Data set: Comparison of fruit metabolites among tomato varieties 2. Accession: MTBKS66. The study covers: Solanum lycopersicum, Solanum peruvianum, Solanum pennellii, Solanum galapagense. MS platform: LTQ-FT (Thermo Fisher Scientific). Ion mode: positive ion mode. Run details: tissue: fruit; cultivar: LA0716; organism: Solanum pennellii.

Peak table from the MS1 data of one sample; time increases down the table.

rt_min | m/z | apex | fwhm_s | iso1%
18.66 | 387.202 | 1.4e6 | 9 | 19
18.78 | 235.181 | 3.1e5 | 18 | -
18.89 | 693.350 | 8.9e5 | 8 | 37
18.99 | 695.365 | 3.1e7 | 7 | 33
18.99 | 348.689 | 5.5e5 | 9 | -
19.06 | 743.207 | 4.2e6 | 6 | 33
19.25 | 609.282 | 3.1e5 | 36 | 35
19.28 | 235.181 | 3.4e5 | 28 | 15
19.30 | 378.036 | 3.4e5 | 28 | -
19.30 | 376.039 | 3.4e5 | 25 | -
19.30 | 693.351 | 3.3e5 | 8 | 38
19.33 | 235.181 | 3.3e5 | 6 | 15
19.41 | 420.223 | 3.0e5 | 12 | 18
19.44 | 169.152 | 4.4e5 | 6 | -
19.47 | 169.152 | 1.0e6 | 6 | -
19.47 | 296.270 | 5.6e5 | 6 | -
19.47 | 189.665 | 3.1e5 | 6 | -
19.50 | 1050.553 | 8.1e5 | 9 | 55
19.53 | 525.779 | 9.7e5 | 7 | 54
19.53 | 594.402 | 7.9e5 | 7 | 33
19.53 | 635.809 | 6.1e5 | 7 | 61
19.53 | 814.462 | 5.0e5 | 7 | 50
19.53 | 1270.617 | 3.5e5 | 7 | -
19.59 | 533.777 | 6.8e5 | 8 | 43
19.59 | 610.399 | 3.4e5 | 8 | -
19.59 | 542.291 | 2.2e5 | 8 | -
19.66 | 553.776 | 7.8e5 | 6 | 59
19.66 | 650.395 | 6.8e5 | 8 | -
19.66 | 1106.554 | 5.7e5 | 8 | 52
19.66 | 457.157 | 3.1e5 | 18 | -
19.66 | 562.782 | 2.3e5 | 8 | -
19.70 | 936.529 | 3.6e5 | 8 | -
19.70 | 468.764 | 3.5e5 | 8 | -
19.70 | 235.181 | 3.3e5 | 22 | -
19.73 | 828.447 | 1.4e6 | 8 | 40
19.73 | 642.804 | 1.3e6 | 8 | 71
19.73 | 543.298 | 4.1e5 | 8 | -
19.76 | 1176.602 | 4.8e5 | 8 | 129
19.80 | 534.788 | 6.6e6 | 9 | 62
19.80 | 612.416 | 3.4e6 | 9 | 41
19.80 | 1068.579 | 2.9e6 | 9 | 62
19.80 | 534.781 | 1.4e6 | 6 | 42
19.80 | 594.408 | 1.3e6 | 14 | 28
19.80 | 543.803 | 5.8e5 | 9 | -
19.80 | 1068.550 | 4.4e5 | 9 | 51
19.80 | 731.382 | 2.4e5 | 9 | -
19.80 | 535.277 | 2.2e5 | 9 | -
19.84 | 562.784 | 3.8e5 | 18 | 48
19.84 | 668.409 | 2.4e5 | 24 | -
19.87 | 1124.571 | 2.1e5 | 24 | 45
19.90 | 554.784 | 5.8e6 | 10 | 59
19.90 | 652.412 | 4.5e6 | 10 | 38
19.90 | 1108.574 | 3.9e6 | 10 | 62
19.90 | 739.716 | 1.4e6 | 5 | -
19.90 | 525.783 | 1.1e6 | 12 | 54
19.90 | 457.160 | 1.1e6 | 16 | 14
19.90 | 378.038 | 2.4e5 | 7 | -
19.90 | 235.181 | 2.3e5 | 18 | -
19.90 | 726.051 | 2.0e5 | 8 | 119
19.93 | 554.776 | 6.7e5 | 10 | 51
19.93 | 563.300 | 3.7e5 | 7 | 45
19.93 | 490.359 | 3.5e5 | 10 | -
19.93 | 473.759 | 2.3e5 | 7 | -
19.96 | 976.529 | 2.8e5 | 6 | -
20.00 | 920.533 | 6.5e5 | 8 | -
20.03 | 902.524 | 4.4e5 | 9 | 40
20.06 | 525.779 | 2.7e6 | 11 | 84
20.06 | 432.349 | 2.3e5 | 7 | 30
20.08 | 701.045 | 5.0e5 | 8 | -
20.08 | 526.275 | 3.9e5 | 10 | -
20.08 | 611.174 | 2.3e5 | 10 | 19
20.11 | 611.164 | 6.3e6 | 10 | 27
20.11 | 1050.562 | 5.0e6 | 10 | 58
20.11 | 525.781 | 4.3e6 | 12 | 54
20.11 | 594.405 | 3.5e6 | 8 | 38
20.11 | 830.868 | 8.1e5 | 8 | 85
20.11 | 1051.074 | 4.9e5 | 6 | 17
20.11 | 444.756 | 2.8e5 | 8 | 42
20.11 | 756.466 | 2.2e5 | 8 | 25
20.11 | 378.038 | 2.0e5 | 10 | -
20.14 | 534.297 | 2.1e5 | 12 | 64
20.20 | 533.261 | 4.7e5 | 7 | 17
20.23 | 1034.565 | 3.1e5 | 7 | 59
20.25 | 902.515 | 6.6e5 | 7 | 50
20.25 | 450.141 | 2.1e5 | 9 | -
20.31 | 376.040 | 3.3e5 | 54 | 16
20.31 | 740.462 | 2.5e5 | 7 | 35
20.34 | 609.287 | 2.6e5 | 31 | -
20.37 | 516.775 | 5.2e5 | 7 | 49
20.37 | 576.393 | 4.5e5 | 7 | 31
20.37 | 235.181 | 3.4e5 | 20 | 13
20.40 | 553.776 | 7.9e5 | 9 | 60
20.40 | 650.394 | 7.7e5 | 7 | 32
20.40 | 1106.552 | 7.5e5 | 7 | 66
20.40 | 457.157 | 3.1e5 | 13 | -
20.49 | 526.281 | 4.6e5 | 7 | -
20.53 | 525.781 | 1.9e6 | 7 | -
20.53 | 594.406 | 1.6e6 | 7 | 34
20.53 | 1050.567 | 1.4e6 | 7 | 75
20.53 | 554.783 | 5.6e5 | 13 | 47
20.53 | 695.377 | 2.8e5 | 9 | -
20.55 | 517.785 | 3.1e6 | 8 | 57
20.55 | 1052.582 | 2.8e6 | 9 | 57
20.55 | 578.411 | 2.7e6 | 8 | 36
20.55 | 1034.579 | 4.8e5 | 8 | 49
20.55 | 666.396 | 2.9e5 | 8 | -
20.55 | 436.758 | 2.5e5 | 8 | -
20.55 | 696.386 | 2.2e5 | 7 | -
20.59 | 562.783 | 3.4e5 | 7 | 49
20.59 | 720.048 | 3.0e5 | 6 | -
20.62 | 715.050 | 3.9e5 | 6 | -
20.62 | 715.385 | 2.2e5 | 6 | -
20.65 | 554.785 | 6.8e6 | 7 | 59
20.65 | 1108.576 | 6.0e6 | 7 | 68
20.65 | 652.413 | 5.8e6 | 7 | 40
20.65 | 739.383 | 2.6e6 | 11 | 107
20.65 | 554.777 | 1.0e6 | 7 | 47
20.65 | 490.359 | 4.4e5 | 5 | -
20.65 | 563.301 | 3.7e5 | 7 | 43
20.65 | 473.760 | 3.5e5 | 11 | -
20.65 | 268.204 | 2.9e5 | 7 | -
20.65 | 739.702 | 2.5e5 | 5 | -
20.68 | 457.160 | 1.4e6 | 13 | 8
20.68 | 1110.094 | 6.9e5 | 7 | -
20.68 | 745.385 | 2.7e5 | 7 | 80
20.68 | 295.105 | 2.4e5 | 11 | -
20.68 | 740.374 | 2.2e5 | 9 | -
20.68 | 619.217 | 2.2e5 | 15 | -
20.71 | 555.792 | 5.6e6 | 9 | 58
20.71 | 636.418 | 2.2e6 | 8 | 31
20.71 | 1111.098 | 1.4e6 | 8 | 139
20.71 | 654.431 | 1.2e6 | 8 | 25
20.71 | 1112.603 | 2.4e5 | 8 | -
20.71 | 556.281 | 2.3e5 | 10 | -
20.71 | 976.531 | 2.1e5 | 8 | 44
20.74 | 960.529 | 7.3e5 | 6 | 47
20.74 | 564.307 | 5.4e5 | 10 | 54
20.74 | 668.410 | 3.5e5 | 13 | 22
20.74 | 235.181 | 3.3e5 | 14 | -
20.78 | 563.283 | 2.8e5 | 10 | -
20.81 | 378.036 | 3.3e5 | 12 | -
20.84 | 376.040 | 3.3e5 | 14 | -
20.94 | 561.775 | 5.9e6 | 8 | 58
20.94 | 1122.551 | 5.3e6 | 8 | 68
20.94 | 666.392 | 4.7e6 | 8 | 39
20.94 | 748.703 | 2.9e6 | 8 | 125
20.94 | 1123.062 | 1.4e6 | 6 | 29
20.94 | 561.766 | 9.7e5 | 8 | 56
20.94 | 457.160 | 8.1e5 | 8 | -
20.94 | 504.338 | 4.0e5 | 6 | -
20.94 | 376.042 | 2.7e5 | 9 | -
20.94 | 378.039 | 2.3e5 | 8 | -
21.01 | 1030.539 | 4.0e5 | 6 | 54
21.01 | 268.203 | 2.5e5 | 10 | -
21.04 | 235.181 | 3.3e5 | 17 | 14
21.04 | 974.502 | 3.0e5 | 5 | -
21.10 | 595.168 | 2.4e5 | 7 | 27
21.16 | 378.036 | 3.8e5 | 18 | 13
21.16 | 376.039 | 3.7e5 | 46 | -
21.16 | 609.283 | 3.4e5 | 42 | 30
21.19 | 235.181 | 3.5e5 | 47 | 14
21.27 | 1032.543 | 2.4e6 | 6 | 56
21.27 | 576.391 | 8.5e5 | 6 | 30
21.27 | 516.774 | 7.5e5 | 6 | 52
21.27 | 378.037 | 2.7e5 | 12 | -
21.36 | 427.197 | 3.9e5 | 9 | 16
21.39 | 505.135 | 6.1e5 | 9 | 23
21.48 | 182.190 | 3.2e5 | 7 | 14
21.62 | 371.207 | 9.0e5 | 7 | 18
21.68 | 1062.557 | 3.2e5 | 7 | 47
21.68 | 531.780 | 2.1e5 | 5 | 13
21.71 | 507.153 | 5.0e5 | 7 | 23
21.74 | 1090.556 | 2.6e6 | 7 | 58
21.74 | 545.778 | 2.1e6 | 7 | 65
21.74 | 634.399 | 1.8e6 | 9 | 39
21.74 | 609.288 | 2.5e5 | 18 | -
21.74 | 935.497 | 2.0e5 | 7 | -
21.77 | 376.041 | 2.6e5 | 16 | -
21.77 | 942.523 | 2.3e5 | 12 | -
21.80 | 561.792 | 3.6e5 | 5 | -
21.80 | 1122.587 | 3.4e5 | 9 | -
21.83 | 516.764 | 3.3e5 | 17 | -
21.83 | 414.338 | 2.3e5 | 9 | -
21.83 | 576.379 | 2.3e5 | 15 | -
21.83 | 958.515 | 2.0e5 | 5 | -
21.86 | 516.775 | 7.9e6 | 7 | 72
21.86 | 576.392 | 7.3e6 | 7 | 41
21.89 | 1032.556 | 1.5e7 | 7 | 61
21.89 | 688.704 | 5.8e6 | 7 | 123
21.89 | 1033.066 | 2.2e6 | 7 | -
21.89 | 517.273 | 8.2e5 | 11 | -
21.89 | 689.025 | 7.5e5 | 7 | -
21.89 | 577.391 | 5.0e5 | 7 | -
21.89 | 870.503 | 4.0e5 | 7 | 35
21.89 | 576.406 | 3.1e5 | 9 | 27
21.92 | 577.383 | 2.2e5 | 9 | -
21.95 | 708.712 | 3.5e6 | 8 | 113
21.95 | 532.793 | 8.7e5 | 6 | -
21.95 | 1062.579 | 7.2e5 | 8 | 121
21.95 | 474.361 | 3.4e5 | 8 | -
21.95 | 1065.597 | 2.4e5 | 8 | -
21.98 | 1092.582 | 1.9e7 | 10 | 64
21.98 | 546.787 | 1.8e7 | 10 | 55
21.98 | 728.721 | 9.1e6 | 6 | 120
21.98 | 1092.552 | 2.6e6 | 11 | 60
21.98 | 546.780 | 2.3e6 | 10 | 61
21.98 | 465.763 | 9.6e5 | 8 | -
21.98 | 719.391 | 9.5e5 | 9 | -
21.98 | 619.219 | 3.8e5 | 30 | -
21.98 | 636.396 | 3.6e5 | 8 | -
21.98 | 636.430 | 3.3e5 | 15 | -
21.98 | 637.401 | 3.2e5 | 8 | -
22.01 | 636.418 | 1.2e7 | 10 | 39
22.01 | 1092.518 | 1.8e6 | 10 | 62
22.01 | 930.529 | 4.8e5 | 8 | -
22.01 | 458.164 | 3.3e5 | 11 | -
22.05 | 709.383 | 2.9e6 | 11 | 112
22.11 | 1034.518 | 3.9e6 | 15 | 67
22.11 | 457.165 | 1.8e6 | 15 | -
22.11 | 1034.641 | 9.6e5 | 9 | 39
22.11 | 1035.480 | 3.0e5 | 13 | -
22.11 | 578.381 | 2.3e5 | 8 | -
22.14 | 1034.575 | 7.0e7 | 9 | 63
22.14 | 690.049 | 4.2e7 | 9 | 112
22.14 | 1034.548 | 1.6e7 | 9 | 32
22.14 | 690.036 | 6.7e6 | 9 | 98
22.14 | 517.772 | 1.5e6 | 11 | 58
22.14 | 578.395 | 1.4e6 | 9 | 27
22.14 | 1034.920 | 8.5e5 | 8 | -
22.14 | 1036.054 | 5.7e5 | 9 | -
22.14 | 539.617 | 4.4e5 | 11 | -
22.14 | 690.747 | 3.1e5 | 8 | -
22.14 | 359.744 | 3.0e5 | 13 | -
22.14 | 269.810 | 2.9e5 | 13 | -
22.14 | 578.434 | 2.9e5 | 13 | -
22.14 | 359.748 | 2.8e5 | 13 | -
22.17 | 1035.079 | 1.8e7 | 13 | 28
22.17 | 578.412 | 1.7e7 | 17 | 35
22.17 | 578.403 | 4.0e6 | 13 | 43
22.17 | 416.358 | 1.4e6 | 15 | 23
22.17 | 872.522 | 1.1e6 | 17 | 35
22.17 | 740.475 | 8.1e5 | 15 | 28
22.17 | 690.008 | 4.8e5 | 8 | 121
22.17 | 295.105 | 4.5e5 | 11 | -
22.17 | 1034.625 | 4.0e5 | 17 | 88
22.17 | 215.848 | 3.1e5 | 13 | -
22.17 | 695.728 | 2.9e5 | 15 | 155
22.17 | 269.812 | 2.9e5 | 13 | -
22.17 | 457.149 | 2.8e5 | 17 | -
22.17 | 416.353 | 2.8e5 | 11 | -
22.17 | 325.116 | 1.9e5 | 24 | -
22.20 | 517.786 | 2.0e7 | 17 | 56
22.20 | 517.779 | 4.0e6 | 17 | 47
22.20 | 457.161 | 2.8e6 | 28 | 7
22.20 | 578.422 | 8.8e5 | 15 | -
22.20 | 436.760 | 8.8e5 | 15 | 50
22.20 | 1124.104 | 6.5e5 | 11 | 78
22.20 | 457.155 | 5.4e5 | 24 | 39
22.20 | 451.766 | 3.1e5 | 15 | -
22.20 | 539.609 | 2.8e5 | 13 | -
22.23 | 1035.255 | 4.1e5 | 11 | -
22.26 | 709.386 | 3.1e6 | 6 | 120
22.26 | 886.538 | 9.1e5 | 9 | 28
22.26 | 1063.589 | 7.0e5 | 7 | 133
22.26 | 709.693 | 3.0e5 | 6 | -
22.26 | 1064.059 | 2.6e5 | 22 | -
22.26 | 517.765 | 2.4e5 | 21 | -
22.26 | 1092.555 | 2.3e5 | 7 | -
22.30 | 546.790 | 2.1e6 | 7 | 49
22.30 | 1092.589 | 1.9e6 | 9 | 49
22.30 | 636.421 | 1.3e6 | 9 | 25
22.36 | 517.139 | 3.9e5 | 9 | -
22.36 | 526.299 | 3.8e5 | 11 | 36
22.36 | 944.538 | 2.7e5 | 5 | -
22.44 | 902.520 | 4.6e5 | 7 | 38
22.44 | 235.181 | 3.6e5 | 20 | -
22.47 | 782.474 | 2.3e5 | 7 | 42
22.50 | 1004.549 | 1.4e6 | 9 | 54
22.50 | 502.777 | 7.8e5 | 9 | 44
22.53 | 330.135 | 2.1e5 | 8 | 20
22.63 | 517.135 | 1.2e6 | 10 | 24
22.63 | 782.470 | 3.0e5 | 6 | 40
22.75 | 235.181 | 3.0e5 | 7 | -
22.75 | 1004.546 | 2.5e5 | 7 | 56
22.78 | 872.503 | 2.8e5 | 7 | 40
22.92 | 568.780 | 1.5e6 | 9 | 58
22.92 | 680.404 | 1.3e6 | 9 | 37
22.92 | 378.037 | 3.1e5 | 11 | -
22.92 | 609.288 | 2.4e5 | 13 | -
22.92 | 568.770 | 2.1e5 | 9 | 40
22.95 | 1136.557 | 1.8e6 | 9 | 58
22.95 | 457.158 | 2.6e5 | 9 | 16
23.01 | 1048.575 | 4.0e5 | 7 | 53
23.01 | 524.790 | 2.3e5 | 7 | 47
23.01 | 592.422 | 2.2e5 | 9 | 33
23.13 | 321.155 | 5.7e5 | 10 | 14
23.13 | 235.181 | 3.5e5 | 18 | -
23.13 | 679.299 | 3.0e5 | 9 | 28
23.25 | 235.181 | 3.3e5 | 7 | -
23.30 | 378.035 | 3.8e5 | 29 | -
23.47 | 679.298 | 1.8e6 | 8 | 35
23.55 | 235.181 | 3.4e5 | 6 | -
23.60 | 235.181 | 3.6e5 | 69 | -
23.73 | 378.036 | 3.7e5 | 11 | -
23.73 | 235.180 | 3.6e5 | 29 | 13
23.89 | 677.282 | 2.9e5 | 8 | 33
23.89 | 295.082 | 2.8e5 | 7 | -
23.92 | 376.038 | 4.1e5 | 102 | -
23.92 | 235.181 | 3.4e5 | 13 | 16
24.03 | 303.144 | 3.1e5 | 10 | -
24.19 | 376.038 | 4.4e5 | 33 | -
24.22 | 235.181 | 3.4e5 | 11 | -
24.30 | 376.039 | 3.9e5 | 7 | -
24.44 | 235.180 | 3.7e5 | 33 | 13
24.58 | 303.144 | 2.4e5 | 10 | 13
24.61 | 376.038 | 4.4e5 | 30 | 17
24.72 | 235.180 | 3.7e5 | 18 | -
24.80 | 235.181 | 3.7e5 | 36 | -
25.07 | 679.165 | 1.7e6 | 12 | 34
25.07 | 517.134 | 7.9e5 | 12 | 24
25.07 | 1357.331 | 2.5e5 | 9 | 76
25.41 | 639.192 | 5.9e5 | 9 | 32
25.41 | 235.180 | 3.7e5 | 7 | 14
25.41 | 376.039 | 3.7e5 | 7 | -
25.54 | 679.165 | 3.6e5 | 11 | 34
25.63 | 376.039 | 3.9e5 | 7 | -
25.78 | 521.165 | 2.0e5 | 9 | 23
25.93 | 235.180 | 3.8e5 | 32 | -
25.93 | 317.159 | 2.5e5 | 10 | 14
26.18 | 235.181 | 3.6e5 | 13 | -
26.18 | 314.139 | 2.0e5 | 8 | 18
26.24 | 609.181 | 2.8e5 | 8 | 27
26.29 | 235.180 | 3.9e5 | 27 | -
26.47 | 235.180 | 3.7e5 | 14 | 16
26.55 | 317.159 | 2.3e5 | 8 | 14
26.73 | 235.180 | 3.9e5 | 39 | -
27.15 | 235.181 | 3.8e5 | 9 | 16
27.30 | 235.180 | 4.3e5 | 16 | -
27.57 | 235.180 | 4.4e5 | 18 | -
27.80 | 235.180 | 4.2e5 | 25 | 14
27.80 | 317.065 | 2.0e5 | 6 | 17
27.85 | 235.181 | 4.0e5 | 8 | -
28.17 | 235.180 | 4.9e5 | 21 | 1
28.38 | 376.039 | 4.7e5 | 13 | -
28.57 | 376.039 | 4.4e5 | 10 | -
28.68 | 235.180 | 4.4e5 | 25 | -
28.78 | 235.180 | 4.4e5 | 14 | -
28.94 | 235.180 | 4.7e5 | 27 | 14
29.08 | 376.039 | 4.5e5 | 8 | 17
29.66 | 235.180 | 5.2e5 | 35 | -
29.66 | 810.916 | 2.5e5 | 462 | 14
29.88 | 235.181 | 4.5e5 | 13 | 15
30.36 | 316.284 | 1.2e6 | 9 | 18
30.41 | 235.180 | 4.6e5 | 21 | 15
30.57 | 235.180 | 5.2e5 | 22 | -
30.67 | 376.039 | 5.7e5 | 13 | -
30.67 | 810.414 | 3.0e5 | 458 | -
30.67 | 301.071 | 2.4e5 | 5 | 17
30.72 | 301.071 | 2.5e5 | 6 | 17
30.72 | 230.248 | 2.4e5 | 5 | 17
30.83 | 235.180 | 5.2e5 | 38 | 14
31.42 | 235.180 | 5.2e5 | 28 | 14
31.48 | 318.300 | 1.9e6 | 7 | 17
31.93 | 235.180 | 4.7e5 | 8 | 15
32.06 | 235.180 | 4.6e5 | 9 | -
32.15 | 373.186 | 1.9e5 | 11 | 20
32.18 | 235.180 | 4.5e5 | 15 | -
32.33 | 376.039 | 4.8e5 | 8 | 17
32.40 | 376.038 | 5.7e5 | 122 | 14
32.40 | 609.280 | 5.5e5 | 460 | -
32.79 | 798.416 | 3.2e6 | 12 | 40
32.79 | 373.187 | 7.2e5 | 12 | 16
32.79 | 781.393 | 6.4e5 | 10 | 45
32.79 | 819.349 | 4.7e5 | 12 | 37
32.79 | 408.225 | 4.0e5 | 14 | 13
32.79 | 803.375 | 3.0e5 | 12 | 34
32.79 | 303.145 | 2.3e5 | 14 | 13
32.83 | 609.287 | 3.8e5 | 12 | -
33.02 | 376.039 | 5.6e5 | 31 | 14
33.02 | 235.181 | 4.6e5 | 15 | 15
33.08 | 235.181 | 5.6e5 | 12 | -
33.08 | 609.281 | 5.4e5 | 36 | 35
33.16 | 376.038 | 5.9e5 | 18 | -
33.16 | 810.416 | 2.5e5 | 34 | 89
33.37 | 235.181 | 4.9e5 | 22 | -
33.37 | 408.224 | 2.5e5 | 7 | 14
33.43 | 373.187 | 7.2e5 | 19 | 20
33.49 | 781.392 | 3.1e6 | 9 | 41
33.49 | 798.419 | 2.4e6 | 13 | 39
33.49 | 373.188 | 8.0e5 | 9 | 18
33.49 | 803.379 | 4.1e5 | 8 | 33
33.49 | 376.041 | 4.1e5 | 15 | -
33.49 | 819.352 | 3.6e5 | 9 | 30
33.49 | 408.226 | 3.6e5 | 11 | 18
33.52 | 609.288 | 3.3e5 | 13 | 34
33.59 | 378.036 | 5.5e5 | 46 | -
33.71 | 235.180 | 5.2e5 | 9 | -
33.84 | 235.181 | 5.4e5 | 15 | 14
33.87 | 376.038 | 5.7e5 | 65 | 2
33.93 | 609.281 | 5.3e5 | 68 | 34
